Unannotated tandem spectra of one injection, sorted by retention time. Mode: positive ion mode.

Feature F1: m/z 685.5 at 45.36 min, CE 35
317.3:12 573.5:100 574.4:6

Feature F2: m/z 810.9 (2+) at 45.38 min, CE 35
308.5:4 666.1:13 666.9:5 680.3:78 681.5:7 722.4:4 723.1:10 727.7:6 736.7:100 737.6:21 788.2:17 793.2:6 793.9:8 1065.6:12 1066.6:4 1164.6:24 1165.5:15 1166.8:4 1221.7:8 1222.8:4

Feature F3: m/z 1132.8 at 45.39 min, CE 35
1101.5:100

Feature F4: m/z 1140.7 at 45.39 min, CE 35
1010.6:6 1081.6:100 1082.6:58 1083.6:24 1084.7:6 1121.7:42 1122.6:25 1123.7:9 1124.7:4

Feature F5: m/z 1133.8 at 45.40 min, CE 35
1101.5:100 1102.5:50

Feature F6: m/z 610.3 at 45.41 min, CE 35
195.1:15 236.4:5 365.3:10 366.3:6 368.3:10 395.3:4 396.5:12 397.3:95 398.3:23 436.3:10 448.3:100 449.3:26 450.3:5 577.3:25 578.4:8

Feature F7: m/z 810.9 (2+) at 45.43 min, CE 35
666.1:16 680.1:58 681.1:19 722.7:18 727.8:6 736.6:100 737.7:15 788.1:10 788.9:6 792.9:5 994.6:6 1065.6:6 1066.6:5 1164.6:19 1165.6:9 1166.7:4 1221.6:9 1222.7:5

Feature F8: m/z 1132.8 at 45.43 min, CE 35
1043.5:5 1101.5:100 1102.6:5

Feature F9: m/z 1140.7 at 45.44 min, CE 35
1081.6:100 1082.7:51 1083.7:20 1084.8:5 1121.7:39 1122.7:20 1123.7:8

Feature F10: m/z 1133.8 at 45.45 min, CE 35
1101.5:100 1102.5:49

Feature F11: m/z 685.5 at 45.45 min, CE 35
317.4:14 572.9:10 573.5:100 574.6:5

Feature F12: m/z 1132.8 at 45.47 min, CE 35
1043.5:5 1101.4:100 1102.6:6

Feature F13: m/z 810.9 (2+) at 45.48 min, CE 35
665.9:9 666.5:7 680.1:56 681.1:10 722.7:16 727.6:4 736.6:100 737.5:13 738.2:5 788.1:16 789.3:5 793.3:10 994.4:5 1065.5:7 1066.6:6 1164.6:17 1165.7:14 1221.6:7 1222.6:6

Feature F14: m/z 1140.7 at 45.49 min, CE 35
1081.6:100 1082.6:55 1083.6:23 1084.7:7 1121.7:34 1122.6:21 1123.7:10

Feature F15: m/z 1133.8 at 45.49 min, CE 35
1101.5:100 1102.6:42

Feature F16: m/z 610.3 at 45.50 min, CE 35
195.1:17 236.2:7 365.3:14 366.3:6 368.1:13 396.5:11 397.3:88 398.3:22 436.2:12 448.3:100 449.3:27 450.3:4 577.3:24 578.3:8 592.3:5

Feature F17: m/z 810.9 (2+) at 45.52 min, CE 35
666.0:21 671.6:4 680.1:77 681.1:15 722.6:22 723.6:4 728.1:5 736.6:100 737.4:24 787.9:10 788.6:13 793.2:7 793.9:4 994.6:5 1065.7:12 1066.6:7 1164.5:21 1165.7:10 1166.8:5 1221.6:12 1222.6:6

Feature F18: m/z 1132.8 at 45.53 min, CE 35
1101.4:100 1102.5:4

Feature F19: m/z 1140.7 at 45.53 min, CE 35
1081.7:100 1082.7:56 1083.7:23 1084.8:6 1121.7:37 1122.7:21 1123.7:6

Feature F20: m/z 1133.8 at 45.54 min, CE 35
1101.4:100 1102.5:42

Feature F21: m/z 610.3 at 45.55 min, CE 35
195.1:13 236.2:6 365.3:10 366.2:6 368.3:12 395.6:4 396.6:12 397.3:86 398.3:22 436.1:12 448.3:100 449.3:21 577.4:25 578.5:8

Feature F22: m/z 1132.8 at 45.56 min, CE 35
1101.4:100

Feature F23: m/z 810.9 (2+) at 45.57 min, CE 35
666.0:16 680.1:50 681.1:14 722.6:9 727.6:4 736.6:100 737.6:13 787.8:12 788.6:7 793.6:5 994.5:5 1065.5:7 1164.6:18 1165.6:13 1166.7:5 1221.7:6 1222.6:5

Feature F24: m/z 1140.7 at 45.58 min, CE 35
1010.5:5 1053.7:4 1081.6:100 1082.7:55 1083.7:29 1084.7:5 1121.7:42 1122.7:24 1123.7:9

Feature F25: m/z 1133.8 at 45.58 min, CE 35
1101.5:100 1102.5:44

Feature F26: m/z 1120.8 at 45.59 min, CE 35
378.0:6 648.5:7 665.3:32 666.4:43 670.6:4 810.8:13 892.4:8 893.4:25 894.4:4 964.7:6 1043.9:13 1044.5:27 1084.8:18 1093.9:9 1101.6:37 1102.5:100 1103.5:7

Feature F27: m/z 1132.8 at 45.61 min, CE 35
1043.5:5 1101.5:100

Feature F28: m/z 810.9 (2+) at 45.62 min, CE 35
666.1:18 666.9:5 679.9:39 680.5:29 681.3:7 722.6:17 727.6:7 736.6:100 737.7:24 788.1:21 789.0:5 793.5:5 1065.5:9 1066.6:5 1164.5:21 1165.6:10 1166.6:4 1221.6:9 1222.6:6

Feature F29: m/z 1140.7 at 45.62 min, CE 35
1010.6:5 1053.5:5 1081.6:100 1082.7:66 1083.7:22 1084.7:7 1121.7:37 1122.7:20 1123.6:14

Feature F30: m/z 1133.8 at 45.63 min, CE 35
1043.6:4 1101.5:100 1102.5:48

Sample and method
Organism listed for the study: Glycine max
MS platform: LTQ-FT (Thermo Fisher Scientific)
Run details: tissue: green seed; organism: Glycine max; cultivar: Koitozairai
Study: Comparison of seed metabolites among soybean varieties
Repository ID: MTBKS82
